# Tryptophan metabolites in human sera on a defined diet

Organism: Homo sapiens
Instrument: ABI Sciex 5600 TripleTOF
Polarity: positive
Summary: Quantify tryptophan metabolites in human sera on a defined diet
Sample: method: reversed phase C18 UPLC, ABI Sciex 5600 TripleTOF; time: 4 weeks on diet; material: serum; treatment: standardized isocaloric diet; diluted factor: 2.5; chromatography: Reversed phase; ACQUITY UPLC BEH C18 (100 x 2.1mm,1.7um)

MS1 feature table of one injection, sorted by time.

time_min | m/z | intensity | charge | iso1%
9.05 | 359.212 | 2.1e2 | - | -
9.05 | 323.186 | 1.3e2 | - | -
9.05 | 252.130 | 1.3e2 | - | -
9.05 | 215.187 | 1.1e2 | - | -
9.05 | 393.346 | 1.0e2 | - | -
9.05 | 175.995 | 8.8e1 | - | -
9.05 | 137.145 | 6.8e1 | - | -
9.05 | 115.949 | 4.9e1 | - | -
9.09 | 279.154 | 4.3e2 | - | -
9.09 | 297.204 | 3.5e2 | - | -
9.09 | 165.144 | 3.4e2 | - | -
9.09 | 355.217 | 3.4e2 | - | -
9.09 | 257.167 | 2.7e2 | - | -
9.09 | 239.117 | 2.7e2 | - | -
9.09 | 95.093 | 2.5e2 | - | -
9.09 | 325.200 | 2.4e2 | - | -
9.09 | 285.204 | 2.4e2 | - | -
9.09 | 153.143 | 1.6e2 | - | -
9.09 | 311.185 | 1.2e2 | - | -
9.09 | 167.934 | 1.2e2 | - | -
9.09 | 158.133 | 1.1e2 | - | -
9.09 | 209.964 | 9.0e1 | - | -
9.09 | 175.093 | 7.0e1 | - | -
9.12 | 237.175 | 8.7e2 | - | -
9.12 | 341.201 | 4.9e2 | - | -
9.12 | 249.141 | 3.5e2 | - | -
9.12 | 190.954 | 3.2e2 | - | -
9.12 | 353.361 | 2.1e2 | - | -
9.12 | 463.347 | 2.1e2 | - | -
9.12 | 123.091 | 1.8e2 | - | -
9.12 | 235.122 | 1.6e2 | - | -
9.12 | 262.887 | 1.5e2 | - | -
9.12 | 203.075 | 1.4e2 | - | -
9.12 | 327.122 | 1.2e2 | - | -
9.12 | 206.111 | 8.6e1 | - | -
9.12 | 223.931 | 6.9e1 | - | -
9.16 | 315.271 | 4.0e2 | - | -
9.16 | 261.157 | 1.4e2 | - | -
9.16 | 210.144 | 1.0e2 | - | -
9.20 | 341.236 | 9.5e2 | - | -
9.20 | 284.227 | 2.2e2 | - | -
9.20 | 193.107 | 1.1e2 | - | -
9.24 | 241.171 | 5.5e2 | - | -
9.24 | 119.096 | 4.5e2 | - | -
9.24 | 259.187 | 1.2e2 | - | -
9.28 | 281.170 | 3.3e2 | 1 | 25
9.28 | 137.073 | 1.2e2 | - | -
9.28 | 218.136 | 9.1e1 | - | -
9.28 | 154.982 | 8.5e1 | - | -
9.28 | 223.155 | 8.5e1 | - | -
9.28 | 292.221 | 6.9e1 | - | -
9.28 | 156.119 | 5.7e1 | - | -
9.28 | 339.305 | 5.4e1 | - | -
9.32 | 155.086 | 1.2e2 | - | -
9.32 | 213.139 | 1.1e2 | - | -
9.35 | 255.189 | 9.5e2 | - | -
9.35 | 235.126 | 7.8e1 | - | -
9.35 | 149.148 | 6.2e1 | - | -
9.35 | 209.101 | 5.7e1 | - | -
9.35 | 74.942 | 5.3e1 | - | -
9.39 | 183.122 | 3.2e2 | - | -
9.39 | 261.174 | 4.8e1 | - | -
9.39 | 75.950 | 4.7e1 | - | -
9.43 | 183.121 | 4.8e2 | - | -
9.43 | 315.216 | 3.4e2 | - | -
9.43 | 166.104 | 1.1e2 | - | -
9.43 | 239.191 | 1.1e2 | - | -
9.43 | 178.142 | 7.9e1 | - | -
9.43 | 116.080 | 5.9e1 | - | -
9.47 | 209.140 | 5.4e2 | - | -
9.47 | 271.238 | 4.5e2 | - | -
9.47 | 349.225 | 8.3e1 | - | -
9.47 | 158.097 | 6.4e1 | - | -
9.47 | 185.003 | 6.0e1 | - | -
9.51 | 199.155 | 1.8e2 | - | -
9.55 | 352.289 | 8.6e2 | 1 | 25
9.55 | 294.279 | 4.1e2 | - | -
9.55 | 234.172 | 3.0e2 | - | -
9.55 | 97.974 | 2.4e2 | - | -
9.55 | 195.158 | 2.1e2 | - | -
9.55 | 327.184 | 2.1e2 | - | -
9.55 | 305.194 | 1.6e2 | - | -
9.55 | 152.123 | 1.1e2 | - | -
9.55 | 221.179 | 1.1e2 | - | -
9.55 | 331.249 | 1.1e2 | - | -
9.55 | 181.105 | 1.0e2 | - | -
9.55 | 258.916 | 9.4e1 | - | -
9.55 | 184.906 | 8.3e1 | - | -
9.55 | 144.010 | 7.3e1 | - | -
9.55 | 171.166 | 7.2e1 | - | -
9.55 | 209.958 | 6.4e1 | - | -
9.55 | 172.116 | 5.2e1 | - | -
9.58 | 372.167 | 4.6e2 | - | -
9.58 | 369.234 | 4.3e2 | - | -
9.58 | 307.187 | 3.9e2 | - | -
9.58 | 281.167 | 3.7e2 | - | -
9.58 | 143.973 | 3.5e2 | - | -
9.58 | 329.234 | 3.5e2 | - | -
9.58 | 142.979 | 2.4e2 | - | -
9.58 | 221.139 | 2.4e2 | - | -
9.58 | 325.201 | 2.2e2 | - | -
9.58 | 121.112 | 2.1e2 | - | -
9.58 | 172.995 | 2.0e2 | - | -
9.58 | 125.975 | 1.8e2 | - | -
9.58 | 371.148 | 1.8e2 | - | -
9.58 | 234.007 | 1.7e2 | - | -
9.58 | 309.240 | 1.5e2 | - | -
9.58 | 414.234 | 1.5e2 | - | -
9.58 | 200.095 | 1.3e2 | - | -
9.58 | 282.169 | 1.3e2 | - | -
9.58 | 133.113 | 1.2e2 | - | -
9.58 | 101.972 | 1.2e2 | - | -
9.58 | 87.948 | 1.2e2 | - | -
9.58 | 291.191 | 1.1e2 | - | -
9.58 | 127.088 | 1.1e2 | - | -
9.58 | 239.265 | 1.1e2 | - | -
9.58 | 201.098 | 8.9e1 | - | -
9.58 | 218.953 | 8.6e1 | - | -
9.58 | 102.020 | 7.6e1 | - | -
9.58 | 113.070 | 7.1e1 | - | -
9.58 | 161.149 | 6.3e1 | - | -
9.58 | 100.941 | 5.4e1 | - | -
9.58 | 111.126 | 5.3e1 | - | -
9.62 | 273.198 | 2.3e2 | - | -
9.66 | 155.122 | 8.1e2 | - | -
9.66 | 253.171 | 6.3e2 | - | -
9.66 | 195.122 | 2.6e2 | - | -
9.66 | 137.109 | 2.4e2 | - | -
9.66 | 300.180 | 1.7e2 | - | -
9.66 | 203.075 | 1.7e2 | - | -
9.66 | 237.175 | 1.7e2 | - | -
9.66 | 302.179 | 1.7e2 | - | -
9.66 | 130.099 | 1.5e2 | - | -
9.66 | 214.172 | 1.3e2 | - | -
9.66 | 289.175 | 1.1e2 | - | -
9.66 | 234.009 | 1.1e2 | - | -
9.66 | 271.295 | 8.2e1 | - | -
9.66 | 273.146 | 7.6e1 | - | -
9.70 | 207.160 | 7.9e2 | - | -
9.70 | 215.151 | 7.0e2 | - | -
9.70 | 139.088 | 5.9e2 | - | -
9.70 | 350.274 | 4.5e2 | - | -
9.70 | 129.103 | 2.5e2 | - | -
9.70 | 341.139 | 1.6e2 | - | -
9.70 | 241.172 | 1.6e2 | - | -
9.70 | 327.117 | 1.1e2 | - | -
9.74 | 328.288 | 8.9e2 | 1 | 33
9.74 | 138.141 | 1.5e2 | - | -
9.78 | 269.169 | 7.3e2 | - | -
9.78 | 237.137 | 2.6e2 | - | -
9.78 | 359.157 | 2.5e2 | - | -
9.78 | 265.174 | 1.5e2 | - | -
9.78 | 200.100 | 6.0e1 | - | -
9.81 | 227.156 | 1.3e2 | - | -
9.81 | 303.920 | 1.0e2 | - | -
9.81 | 199.190 | 9.3e1 | - | -
9.81 | 174.097 | 5.8e1 | - | -
9.85 | 191.127 | 5.5e2 | - | -
9.85 | 213.133 | 2.8e2 | - | -
9.85 | 69.999 | 2.7e2 | - | -
9.85 | 165.108 | 1.9e2 | - | -
9.85 | 389.300 | 1.9e2 | - | -
9.85 | 235.159 | 1.4e2 | - | -
9.85 | 172.997 | 1.0e2 | - | -
9.85 | 291.193 | 7.8e1 | - | -
9.85 | 59.052 | 6.2e1 | - | -
9.89 | 139.125 | 7.2e2 | - | -
9.89 | 72.942 | 2.4e2 | - | -
9.89 | 70.997 | 1.9e2 | - | -
9.89 | 215.083 | 1.8e2 | - | -
9.89 | 125.978 | 1.6e2 | - | -
9.89 | 73.950 | 1.5e2 | - | -
9.89 | 86.103 | 1.2e2 | - | -
9.93 | 369.235 | 4.1e2 | - | -
9.93 | 113.974 | 2.6e2 | - | -
9.93 | 161.115 | 1.3e2 | - | -
9.93 | 137.076 | 1.2e2 | - | -
9.93 | 183.097 | 8.2e1 | - | -
9.93 | 144.117 | 6.6e1 | - | -
9.97 | 269.206 | 4.3e2 | - | -
10.01 | 107.095 | 9.7e2 | - | -
10.01 | 413.230 | 7.9e2 | - | -
10.01 | 171.120 | 6.1e2 | - | -
10.01 | 263.156 | 3.5e2 | - | -
10.01 | 399.249 | 3.0e2 | - | -
10.01 | 55.012 | 2.9e2 | - | -
10.01 | 167.125 | 2.6e2 | - | -
10.01 | 93.077 | 2.6e2 | - | -
10.01 | 121.112 | 2.3e2 | - | -
10.01 | 251.154 | 2.1e2 | - | -
10.01 | 349.229 | 1.1e2 | - | -
10.01 | 128.081 | 1.0e2 | - | -
10.01 | 74.065 | 9.3e1 | - | -
10.01 | 151.091 | 7.5e1 | - | -
10.04 | 217.130 | 4.9e2 | - | -
10.04 | 128.964 | 3.9e2 | - | -
10.04 | 193.143 | 2.6e2 | - | -
10.04 | 91.061 | 2.2e2 | - | -
10.04 | 245.106 | 1.8e2 | - | -
10.04 | 102.100 | 1.7e2 | - | -
